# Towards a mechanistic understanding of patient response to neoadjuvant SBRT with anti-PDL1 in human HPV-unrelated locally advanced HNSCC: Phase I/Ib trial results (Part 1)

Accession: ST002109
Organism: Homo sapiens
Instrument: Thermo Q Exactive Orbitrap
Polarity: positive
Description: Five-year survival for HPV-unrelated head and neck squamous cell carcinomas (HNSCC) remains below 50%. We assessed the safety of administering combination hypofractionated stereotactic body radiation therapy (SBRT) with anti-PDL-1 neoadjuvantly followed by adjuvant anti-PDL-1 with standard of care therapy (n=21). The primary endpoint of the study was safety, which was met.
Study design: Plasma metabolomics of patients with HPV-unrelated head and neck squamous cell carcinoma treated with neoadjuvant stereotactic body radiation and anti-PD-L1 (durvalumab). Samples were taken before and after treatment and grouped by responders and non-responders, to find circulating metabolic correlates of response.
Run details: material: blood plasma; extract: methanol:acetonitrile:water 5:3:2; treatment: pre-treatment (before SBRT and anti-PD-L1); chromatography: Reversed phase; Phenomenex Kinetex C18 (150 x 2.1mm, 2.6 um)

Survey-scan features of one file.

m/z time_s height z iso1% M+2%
568.339 232 2.6e5 1 34 -
140.011 232 1.7e5 - - -
108.523 232 1.3e5 - - -
110.009 232 1.2e5 - - -
196.993 232 1.2e5 - - -
376.045 232 1.1e5 - - -
112.520 232 7.9e4 - - -
110.072 232 7.2e4 - - -
373.016 232 7.0e4 - - -
335.019 232 6.7e4 - - -
193.999 232 5.9e4 - - -
100.113 232 5.2e4 - - -
182.033 232 5.2e4 - - -
338.341 232 3.7e4 - - -
94.547 233 2.6e5 - - -
199.069 233 1.8e5 - - -
370.023 233 1.1e5 - - -
166.004 233 9.6e4 - - -
338.017 233 7.9e4 - - -
393.002 233 6.9e4 - - -
197.992 233 5.5e4 - - -
95.048 233 5.1e4 - - -
354.040 233 4.9e4 - - -
143.011 233 4.5e4 - - -
256.263 233 4.4e4 - - -
217.105 233 6.8e4 - - -
74.531 233 4.3e4 - - -
369.024 234 1.2e5 - - -
131.053 234 9.0e4 - - -
173.521 234 5.5e4 - - -
199.988 234 5.3e4 - - -
336.018 234 4.9e4 - - -
139.087 234 4.7e4 - - -
339.038 234 6.8e4 - - -
323.019 234 6.7e4 - - -
300.024 234 3.9e4 - - -
371.327 235 1.6e5 - - -
150.528 235 8.7e4 - - -
161.015 235 7.3e4 - - -
156.065 235 6.4e4 - - -
182.526 235 1.5e5 - - -
321.022 235 1.1e5 - - -
172.523 235 1.0e5 - - -
240.180 235 6.8e4 - - -
378.240 235 6.7e4 - - -
109.076 235 5.2e4 - - -
156.102 235 3.4e4 - - -
83.486 235 8.5e4 - - -
318.060 236 1.9e5 - - -
291.012 236 1.2e5 - - -
362.049 236 7.5e4 - - -
103.059 236 5.9e4 - - -
180.065 236 3.0e4 - - -
166.991 236 1.8e5 - - -
206.085 236 1.2e5 - - -
147.113 236 7.1e4 - - -
149.071 236 6.7e4 - - -
173.078 236 6.5e4 - - -
98.080 236 5.3e4 - - -
137.964 236 3.9e4 - - -
87.045 236 3.6e4 - - -
164.070 236 3.4e4 - - -
127.050 236 9.3e4 - - -
332.038 236 7.9e4 - - -
509.188 236 4.5e4 - - -
123.044 236 4.5e4 - - -
584.205 237 7.3e4 - - -
363.996 237 6.4e4 - - -
493.135 237 4.4e4 - - -
179.991 237 4.3e4 - - -
513.094 237 3.9e4 - - -
582.206 237 2.1e5 - - -
178.084 237 1.7e5 - - -
212.986 237 1.1e5 - - -
350.015 237 1.1e5 - - -
171.959 237 1.0e5 - - -
657.226 237 8.7e4 1 65 -
83.486 237 8.7e4 - - -
196.024 237 8.6e4 - - -
111.067 237 7.3e4 - - -
518.094 237 6.8e4 - - -
142.123 237 5.8e4 - - -
82.015 237 5.4e4 - - -
224.128 237 5.4e4 - - -
155.081 237 5.0e4 - - -
185.023 237 4.7e4 - - -
165.068 237 4.7e4 - - -
182.033 237 4.4e4 - - -
388.020 237 3.9e4 - - -
124.044 237 3.9e4 - - -
272.973 237 3.6e4 - - -
98.985 238 2.6e5 - - -
194.117 238 5.9e4 - - -
115.087 238 5.8e4 - - -
196.997 238 5.2e4 - - -
133.097 238 4.8e4 - - -
157.537 238 4.3e4 - - -
172.133 238 3.6e4 - - -
146.053 238 3.4e4 - - -
175.511 238 1.6e5 - - -
94.066 238 5.9e4 - - -
105.111 238 4.9e4 - - -
168.102 238 3.9e4 - - -
464.083 238 8.6e4 - - -
141.066 238 6.5e4 - - -
126.066 238 5.7e4 - - -
91.028 238 5.1e4 - - -
356.069 238 5.0e4 - - -
298.082 238 4.5e4 - - -
188.068 238 3.6e4 - - -
146.060 239 3.7e4 - - -
98.014 239 2.2e5 - - -
202.509 239 7.9e4 - - -
281.247 239 4.1e4 - - -
179.091 239 1.8e5 - - -
629.105 239 1.4e5 - - -
340.020 239 8.7e4 - - -
85.068 239 7.9e4 - - -
70.041 239 5.8e4 - - -
233.077 239 5.6e4 - - -
470.988 239 4.9e4 - - -
140.082 239 4.1e4 - - -
89.009 240 2.9e5 - - -
268.103 240 2.7e5 - - -
112.967 240 2.4e5 - - -
181.988 240 2.2e5 - - -
190.071 240 1.6e5 - - -
814.178 240 1.6e5 - - -
195.020 240 1.5e5 - - -
154.967 240 1.4e5 - - -
257.074 240 1.3e5 - - -
469.177 240 9.8e4 - - -
299.257 240 7.6e4 - - -
295.922 240 5.8e4 - - -
127.972 240 5.8e4 - - -
174.128 240 5.7e4 - - -
476.952 240 5.4e4 - - -
175.071 240 5.2e4 - - -
326.937 240 5.0e4 - - -
249.108 240 5.0e4 - - -
391.284 240 4.6e4 - - -
173.956 240 4.3e4 - - -
167.107 240 3.7e4 - - -
173.514 240 2.4e5 - - -
102.067 240 2.1e5 - - -
110.023 240 2.1e5 - - -
193.504 240 1.1e5 - - -
171.076 240 8.7e4 - - -
172.956 240 5.2e4 - - -
169.122 240 3.6e4 - - -
518.094 240 5.8e4 - - -
125.964 240 5.2e4 - - -
189.075 240 4.2e4 - - -
332.048 240 3.7e4 - - -
83.041 241 6.6e4 - - -
285.040 241 1.1e5 - - -
146.045 241 8.6e4 - - -
110.072 241 6.0e4 - - -
157.061 241 4.1e4 - - -
156.102 241 3.8e4 - - -
281.051 241 3.6e4 - - -
634.105 241 1.6e5 1 40 -
583.207 241 1.0e5 - - -
169.002 241 8.7e4 - - -
227.485 241 6.8e4 - - -
187.541 241 6.6e4 - - -
116.082 241 5.2e4 - - -
138.480 241 5.1e4 - - -
128.043 241 4.6e4 - - -
703.212 241 3.2e4 - - -
178.550 242 1.5e5 - - -
140.034 242 4.8e4 - - -
94.547 242 2.0e5 - - -
110.522 242 1.1e5 - - -
82.639 242 1.0e5 - - -
125.082 242 9.0e4 - - -
85.068 242 8.1e4 - - -
211.513 242 7.0e4 - - -
84.067 242 6.8e4 - - -
158.538 242 5.3e4 - - -
71.061 242 5.3e4 - - -
70.041 242 5.1e4 - - -
676.072 242 4.0e4 - - -
74.531 242 3.6e4 - - -
295.927 242 2.7e5 - - -
290.307 242 2.7e5 - - -
196.027 242 7.9e4 - - -
205.118 242 6.3e4 - - -
586.191 242 5.6e4 - - -
178.009 242 4.4e4 - - -
594.157 242 4.2e4 - - -
188.068 242 3.5e4 - - -
171.138 243 4.3e4 - - -
354.012 243 1.1e5 - - -
85.066 243 4.8e4 - - -
155.081 243 4.5e4 - - -
191.102 243 2.9e5 - - -
641.107 243 2.7e5 - - -
295.932 243 1.7e5 - - -
609.146 243 1.7e5 - - -
656.225 243 1.5e5 - - -
303.023 243 1.4e5 - - -
146.045 243 1.2e5 - - -
324.002 243 1.0e5 - - -
368.993 243 9.1e4 - - -
932.193 243 8.9e4 - - -
177.009 243 8.4e4 - - -
323.980 243 7.5e4 - - -
196.017 243 7.4e4 - - -
295.918 243 7.0e4 - - -
338.526 243 6.7e4 - - -
633.005 243 6.4e4 - - -
815.181 243 6.2e4 - - -
137.065 243 5.8e4 - - -
687.016 243 4.9e4 - - -
332.048 243 4.9e4 - - -
233.077 243 4.5e4 - - -
209.092 243 4.0e4 - - -
162.076 243 3.9e4 - - -
225.987 243 3.9e4 - - -
434.169 243 3.6e4 - - -
233.138 243 3.0e4 - - -
124.039 244 2.4e5 - - -
196.523 244 2.2e5 - - -
660.082 244 1.7e5 - - -
236.090 244 1.6e5 - - -
343.046 244 7.7e4 - - -
244.014 244 6.2e4 - - -
310.022 244 5.7e4 - - -
242.982 244 5.6e4 - - -
133.086 244 5.4e4 - - -
447.117 244 4.9e4 - - -
631.192 244 4.9e4 - - -
87.056 244 1.0e5 - - -
379.793 244 8.6e4 - - -
258.029 244 7.5e4 - - -
330.033 244 7.2e4 - - -
99.092 244 4.8e4 - - -
174.149 244 4.7e4 - - -
79.477 244 3.2e4 - - -
110.522 245 8.8e4 - - -
169.122 245 4.0e4 - - -
164.070 245 3.6e4 - - -
110.009 245 4.8e4 - - -
137.071 245 3.0e4 - - -
290.303 245 1.8e5 - - -
676.046 245 1.5e5 - - -
353.010 245 8.7e4 - - -
642.109 245 8.6e4 - - -
299.055 245 8.4e4 - - -
83.081 245 6.1e4 - - -
538.164 245 6.0e4 - - -
264.089 245 5.9e4 - - -
873.186 245 5.6e4 - - -
162.065 245 4.8e4 - - -
159.036 245 4.8e4 - - -
218.085 245 4.5e4 - - -
142.967 245 3.2e4 - - -
674.076 246 2.0e5 - - -
175.514 246 1.7e5 - - -
387.035 246 1.3e5 - - -
523.092 246 1.2e5 - - -
689.015 246 1.1e5 - - -
643.103 246 1.1e5 - - -
537.166 246 9.4e4 - - -
527.182 246 8.4e4 - - -
352.015 246 7.3e4 - - -
952.169 246 7.0e4 - - -
383.965 246 6.6e4 - - -
156.077 246 6.2e4 - - -
443.986 246 5.6e4 - - -
105.091 246 5.2e4 - - -
696.014 246 5.2e4 - - -
167.106 246 3.8e4 - - -
138.066 246 3.5e4 - - -
123.117 246 3.4e4 - - -
128.082 246 3.5e4 - - -
110.522 247 9.3e4 - - -
118.065 247 6.1e4 - - -
172.977 247 4.0e4 - - -
101.048 247 3.6e4 - - -
694.019 247 1.2e5 - - -
180.065 247 3.3e4 - - -
383.982 247 2.3e5 - - -
350.021 247 1.6e5 - - -
872.184 247 1.3e5 - - -
300.024 247 1.1e5 - - -
188.536 247 7.0e4 - - -
611.185 247 6.9e4 - - -
488.998 247 6.6e4 - - -
332.048 247 5.5e4 - - -
174.128 247 5.5e4 - - -
323.980 247 5.4e4 - - -
194.118 247 4.8e4 - - -
323.020 247 4.8e4 - - -
704.211 247 4.5e4 - - -
332.038 247 4.2e4 - - -
65.425 247 3.3e4 - - -
355.011 247 3.0e4 - - -
256.263 248 3.9e4 - - -
269.247 248 3.0e4 - - -
292.960 248 1.0e5 - - -
166.064 248 4.6e4 - - -
365.996 248 3.5e4 - - -
112.062 248 2.8e4 - - -
224.068 248 2.5e4 - - -
931.192 248 2.8e5 - - -
585.187 248 1.6e5 - - -
263.086 248 1.4e5 - - -
293.234 248 1.3e5 - - -
363.035 248 1.1e5 - - -
248.095 248 8.3e4 - - -
382.989 248 8.3e4 - - -
676.073 248 6.8e4 - - -
703.213 248 6.0e4 - - -
479.046 248 4.4e4 - - -
667.174 248 4.1e4 - - -
155.993 248 3.9e4 - - -
90.508 248 3.9e4 - - -
123.049 248 9.6e4 - - -
199.169 248 3.5e4 - - -
241.074 248 3.0e4 - - -
124.040 249 1.8e5 - - -
140.070 249 7.3e4 - - -
111.067 249 4.5e4 - - -
195.102 249 4.4e4 - - -
317.063 249 3.4e4 - - -
110.522 249 1.1e5 - - -
158.538 249 5.6e4 - - -
169.122 249 5.1e4 - - -
127.075 249 4.3e4 - - -
71.061 249 4.0e4 - - -
151.075 249 4.0e4 - - -
145.097 250 7.7e4 - - -
148.097 250 4.2e4 - - -
333.050 250 3.9e4 - - -
108.056 250 3.3e4 - - -
536.165 250 2.0e5 - - -
171.034 250 1.5e5 - - -
292.961 250 1.1e5 - - -
166.528 250 7.5e4 - - -
142.123 250 7.2e4 - - -
174.514 250 6.6e4 - - -
928.194 250 6.3e4 - - -
332.056 250 6.3e4 - - -
684.201 250 5.5e4 - - -
332.206 250 5.1e4 - - -
181.122 250 4.0e4 - - -
167.107 250 3.9e4 - - -
73.399 250 3.9e4 - - -
157.537 250 3.8e4 - - -
83.040 250 3.8e4 - - -
168.102 250 3.8e4 - - -
268.979 250 3.7e4 - - -
357.066 250 3.6e4 - - -
221.993 250 3.5e4 - - -
94.547 250 1.3e5 - - -
293.231 250 9.9e4 - - -
175.533 250 5.3e4 - - -
150.077 250 4.6e4 - - -
180.102 250 4.0e4 - - -
75.101 250 3.8e4 - - -
140.082 250 3.7e4 - - -
72.082 251 3.0e5 - - -
321.023 251 6.4e4 - - -
137.096 251 4.0e4 - - -
236.149 251 3.7e4 - - -
153.033 251 4.4e4 - - -
128.082 251 3.8e4 - - -
269.247 251 3.7e4 - - -
206.067 251 2.9e4 - - -
103.039 251 9.3e4 - - -
152.995 251 7.2e4 - - -
372.071 251 5.8e4 - - -
631.192 251 5.5e4 - - -
158.986 251 5.0e4 - - -
612.182 251 4.1e4 - - -
388.019 251 4.0e4 - - -
157.061 251 3.0e4 - - -
88.040 252 2.2e5 - - -
317.084 252 1.8e5 - - -
184.097 252 4.7e4 - - -
127.112 252 4.5e4 - - -
180.065 252 3.9e4 - - -
510.186 252 3.8e4 - - -
281.247 252 3.8e4 - - -
114.063 252 3.5e4 - - -
201.972 252 3.4e4 - - -
159.036 252 4.9e4 - - -
204.087 252 4.8e4 - - -
538.146 252 3.8e4 - - -
521.137 252 3.8e4 - - -
125.060 252 3.1e4 - - -
137.071 252 2.8e4 - - -
199.029 252 1.2e5 - - -
307.113 252 3.8e4 - - -
224.067 252 3.6e4 - - -
113.024 252 3.1e4 - - -
290.303 253 1.7e5 - - -
295.932 253 1.6e5 - - -
